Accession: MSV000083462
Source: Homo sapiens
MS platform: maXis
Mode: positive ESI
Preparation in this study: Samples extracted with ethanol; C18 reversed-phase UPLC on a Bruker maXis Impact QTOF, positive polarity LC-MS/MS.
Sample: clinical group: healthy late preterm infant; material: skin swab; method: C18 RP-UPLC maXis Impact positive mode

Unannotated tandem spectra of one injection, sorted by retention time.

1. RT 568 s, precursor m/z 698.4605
m/z (Th), height
698.461, 100
384.333, 12
675.460, 10
665.609, 5
338.111, 5
401.359, 5
402.358, 5
675.960, 4
101.060, 4

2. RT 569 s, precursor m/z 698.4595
m/z (Th), height
698.461, 100
384.335, 18
401.354, 7
675.450, 6
157.125, 6
337.109, 5

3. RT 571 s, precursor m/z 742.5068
m/z (Th), height
742.506, 100
117.093, 6
563.381, 5
115.077, 5
720.002, 5
389.255, 5
505.354, 5
561.368, 4
447.307, 4
719.511, 4
387.240, 4
503.320, 3
186.125, 3
175.136, 3
737.515, 3
445.274, 3
329.197, 3
233.178, 3
337.109, 3
313.205, 3
87.044, 3
99.080, 2
735.494, 2
621.431, 2
679.480, 2

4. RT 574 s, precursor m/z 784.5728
m/z (Th), height
505.344, 100
117.090, 99
447.303, 93
175.135, 85
563.384, 84
115.077, 78
621.429, 72
233.178, 67
186.128, 62
157.108, 61
389.255, 60
679.471, 56
157.126, 56
726.180, 56
737.513, 50
215.148, 44
725.509, 41
561.364, 39
291.221, 39
99.083, 38
506.354, 36
445.280, 31
487.334, 31
448.291, 29
725.836, 28
371.239, 27
564.386, 25
166.128, 23
195.158, 23

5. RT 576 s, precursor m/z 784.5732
m/z (Th), height
117.091, 100
389.254, 91
447.299, 90
563.382, 89
505.341, 76
679.467, 75
175.135, 69
157.107, 65
737.515, 62
621.427, 58
186.127, 56
233.180, 49
448.303, 40
445.281, 38
564.390, 37
157.128, 36
725.843, 33
738.515, 29
622.435, 27
115.076, 26
677.452, 26
99.077, 26
291.223, 23
159.129, 22
680.482, 22
725.508, 22
185.117, 20
206.146, 19
506.345, 19

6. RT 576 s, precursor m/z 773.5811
m/z (Th), height
447.299, 100
505.345, 80
389.259, 78
175.135, 66
117.092, 63
563.385, 60
679.469, 58
621.427, 55
737.510, 40
115.077, 36
313.204, 33
233.179, 31
157.107, 30
503.324, 29
506.347, 27
186.127, 26
331.213, 23
680.473, 22
445.284, 21
561.370, 21
622.429, 18
738.513, 18
99.081, 18
387.244, 16
448.305, 16
564.387, 16
429.287, 16
371.247, 15
677.454, 14
771.526, 14
255.160, 12
390.259, 12
487.336, 12
81.031, 11
772.022, 10
87.045, 10

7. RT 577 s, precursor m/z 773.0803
m/z (Th), height
505.343, 100
389.258, 99
117.092, 95
447.301, 83
621.426, 75
563.382, 73
175.134, 70
115.076, 51
679.472, 49
737.507, 45
331.216, 37
445.286, 34
157.122, 34
313.205, 32
233.178, 31
186.127, 30
387.238, 26
157.108, 25
503.328, 25
564.386, 25
99.082, 24
448.300, 24
619.404, 23
738.516, 23
622.434, 22
771.522, 22
680.468, 21
561.369, 21
255.162, 21
371.244, 20
390.258, 17
677.456, 17
506.346, 17
545.372, 12
337.110, 10
87.045, 10

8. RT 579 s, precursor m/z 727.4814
m/z (Th), height
727.482, 100
725.838, 60
725.498, 36
117.092, 14
337.113, 13
108.086, 10
175.134, 8
137.103, 8
704.480, 7
389.259, 6
157.104, 6
704.977, 6
81.033, 5

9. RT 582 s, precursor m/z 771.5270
m/z (Th), height
771.525, 100
115.077, 14
447.298, 10
117.092, 9
679.468, 9
505.343, 9
621.427, 9
737.516, 7
445.281, 6
563.381, 6
389.254, 5
157.121, 5
387.246, 5
371.252, 5
503.328, 5
337.114, 5
448.304, 4
619.410, 4
561.365, 4
99.081, 4
738.519, 4
87.043, 4
175.134, 4
186.120, 4
233.177, 3
108.086, 3
331.208, 3
680.468, 3
156.096, 3
390.253, 3
748.527, 3
313.204, 3

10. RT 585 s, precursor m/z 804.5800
m/z (Th), height
447.300, 100
621.424, 72
505.344, 72
117.092, 69
175.136, 65
389.257, 55
679.469, 51
563.386, 50
157.125, 42
233.179, 41
737.514, 37
157.108, 35
795.555, 35
186.128, 30
622.429, 29
99.080, 26
331.214, 25
215.150, 23
115.075, 22
313.205, 21
371.249, 21
506.344, 21
680.467, 20
745.518, 20
448.304, 19
503.324, 19
561.367, 19
564.389, 18
445.283, 17
387.250, 17
802.903, 17
738.522, 16
619.417, 16
255.165, 16
429.286, 16
390.265, 15

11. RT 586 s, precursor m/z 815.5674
m/z (Th), height
815.569, 100
117.091, 2
621.422, 2
447.301, 2
564.391, 2
186.128, 2
389.254, 2
175.136, 2
337.109, 2
679.464, 1
99.082, 1
737.515, 1
505.342, 1
563.377, 1
506.334, 1
233.178, 1
331.213, 1
157.106, 1
115.076, 1
622.431, 1
215.150, 1
796.556, 1
813.844, 1
680.475, 1

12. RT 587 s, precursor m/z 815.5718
m/z (Th), height
815.571, 100
389.259, 2
563.384, 2
505.338, 2
447.299, 2
621.426, 2
186.126, 2
679.463, 1
117.092, 1
175.133, 1
337.112, 1
795.557, 1
157.120, 1
737.515, 1
564.390, 1
796.557, 1
680.473, 1
233.179, 1
622.434, 1
115.076, 1
467.315, 1
506.343, 1
215.150, 1
738.515, 1

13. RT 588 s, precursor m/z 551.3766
m/z (Th), height
551.377, 100
174.075, 19
203.097, 9
232.116, 8
447.296, 6
549.350, 6
249.065, 6
307.114, 6
155.077, 5
481.237, 5

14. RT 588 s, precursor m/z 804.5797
m/z (Th), height
447.299, 100
389.256, 77
505.342, 75
117.091, 74
175.135, 70
563.381, 69
679.467, 66
621.427, 62
737.510, 52
115.076, 44
233.178, 43
157.106, 35
795.556, 35
157.123, 35
186.127, 33
503.327, 29
564.387, 28
445.284, 28
387.239, 28
738.513, 27
622.427, 25
313.204, 24
680.474, 24
215.149, 23
448.303, 23
99.081, 22
506.343, 21
331.216, 19
390.265, 16
619.407, 16
796.557, 16
802.899, 15
371.244, 15
745.183, 15
735.501, 15
561.365, 14

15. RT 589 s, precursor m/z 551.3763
m/z (Th), height
551.376, 100
174.076, 11
549.370, 7
247.050, 6
494.007, 5
249.067, 5
423.194, 5
307.110, 5

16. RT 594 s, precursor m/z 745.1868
m/z (Th), height
745.186, 100
337.110, 4
496.355, 4
233.182, 4
438.296, 4
467.312, 4
525.355, 4

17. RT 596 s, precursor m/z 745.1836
m/z (Th), height
745.184, 100
679.464, 4
233.180, 4
447.296, 4
737.511, 4
467.315, 4
554.886, 4
117.091, 4
438.296, 4
496.338, 4
215.151, 4

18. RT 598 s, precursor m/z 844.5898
m/z (Th), height
844.591, 100
337.114, 3
563.386, 2
621.429, 2
679.468, 2
115.074, 2
186.125, 2
99.083, 2
842.604, 1
261.117, 1
157.105, 1
117.093, 1
215.150, 1
447.313, 1
795.537, 1

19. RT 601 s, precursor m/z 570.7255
m/z (Th), height
570.725, 100
174.075, 7
203.095, 7
155.079, 5
232.117, 5
249.069, 4
337.111, 4
204.094, 3
568.723, 3
365.156, 3

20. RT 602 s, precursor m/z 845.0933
m/z (Th), height
845.092, 100
843.581, 14
117.091, 3
505.345, 3
563.389, 2
389.256, 2
621.422, 2
175.136, 2
679.470, 2
337.108, 1
795.538, 1

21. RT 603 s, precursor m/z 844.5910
m/z (Th), height
844.591, 100
563.380, 2
337.111, 2
737.517, 2
365.139, 2
621.424, 2
233.175, 2
117.092, 1
795.555, 1
506.343, 1
175.137, 1
447.295, 1
157.120, 1
503.338, 1

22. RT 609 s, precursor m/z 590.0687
m/z (Th), height
590.072, 100
203.094, 7
174.073, 5
261.138, 3
232.110, 3
117.091, 3
290.154, 3

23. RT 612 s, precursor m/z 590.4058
m/z (Th), height
590.405, 100
204.093, 2
563.382, 2
438.290, 2
447.293, 1
262.140, 1
249.063, 1
117.089, 1
505.339, 1
203.095, 1
365.151, 1

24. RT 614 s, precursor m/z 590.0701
m/z (Th), height
590.070, 100
203.095, 3
232.118, 3
175.074, 2
563.381, 2
389.247, 2
249.061, 1
261.134, 1
423.187, 1
174.071, 1
291.162, 1
425.185, 1
588.075, 1
505.343, 1
447.297, 1
539.280, 1

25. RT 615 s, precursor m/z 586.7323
m/z (Th), height
203.096, 100
232.115, 92
447.298, 91
174.073, 84
380.252, 78
389.252, 77
438.795, 74
249.065, 68
409.777, 67
505.342, 66
175.074, 63
448.298, 49
204.095, 46
558.016, 44
175.130, 43
496.838, 42
117.093, 40
410.279, 40
262.134, 39
506.347, 38
233.115, 37
468.320, 37
351.731, 34
423.191, 34
583.390, 33
483.229, 32
438.285, 31
155.080, 31
524.354, 30
381.251, 29
467.810, 29
351.231, 29
554.379, 29
563.372, 29

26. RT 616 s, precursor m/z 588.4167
m/z (Th), height
232.114, 100
174.075, 70
203.096, 69
558.032, 51
175.072, 49
204.096, 45
438.793, 42
447.292, 39
409.269, 37
389.264, 36
475.998, 34
155.076, 31
564.374, 31

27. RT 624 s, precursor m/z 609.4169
m/z (Th), height
609.417, 100
389.253, 2
155.078, 2
438.287, 2
203.099, 2
174.073, 2
505.338, 2
261.136, 2
233.112, 1
467.311, 1
175.130, 1
563.382, 1
365.157, 1
380.257, 1
561.364, 1
305.089, 1
157.124, 1
247.052, 1
597.343, 1
204.092, 1
115.077, 1
447.294, 1
438.797, 1
448.312, 1
232.116, 1

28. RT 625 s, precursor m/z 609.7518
m/z (Th), height
609.751, 100
447.296, 2
389.257, 2
175.069, 2
409.272, 2
563.381, 2
232.122, 2
505.341, 2
174.074, 1
249.066, 1
467.314, 1
175.137, 1
244.167, 1
117.094, 1
203.091, 1
438.297, 1
539.272, 1
204.090, 1
409.769, 1
380.245, 1
233.176, 1
365.142, 1
423.198, 1
445.274, 1
438.792, 1
261.139, 1
564.381, 1

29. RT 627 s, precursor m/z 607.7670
m/z (Th), height
174.075, 100
261.138, 56
447.296, 54
155.078, 45
563.383, 43
232.119, 41
204.095, 41
505.340, 38
249.068, 34
313.205, 32
233.179, 32
389.256, 31
117.089, 30
371.241, 28
203.094, 27
409.269, 26
233.115, 26
390.260, 23
467.313, 23
597.320, 23
261.113, 22
115.076, 22
429.280, 20
496.332, 20
539.276, 20
331.207, 18
290.167, 18
351.725, 18

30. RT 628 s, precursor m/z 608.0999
m/z (Th), height
203.097, 100
232.115, 84
174.072, 82
447.299, 74
563.381, 71
389.260, 67
505.342, 64
175.133, 51
261.132, 51
155.082, 47
307.106, 40
186.127, 36
409.273, 34
191.027, 32
108.089, 31
503.320, 31
313.205, 30
328.184, 30
481.235, 30
117.090, 29
365.147, 29
204.094, 29
554.366, 29
249.069, 29
331.216, 28
438.275, 28
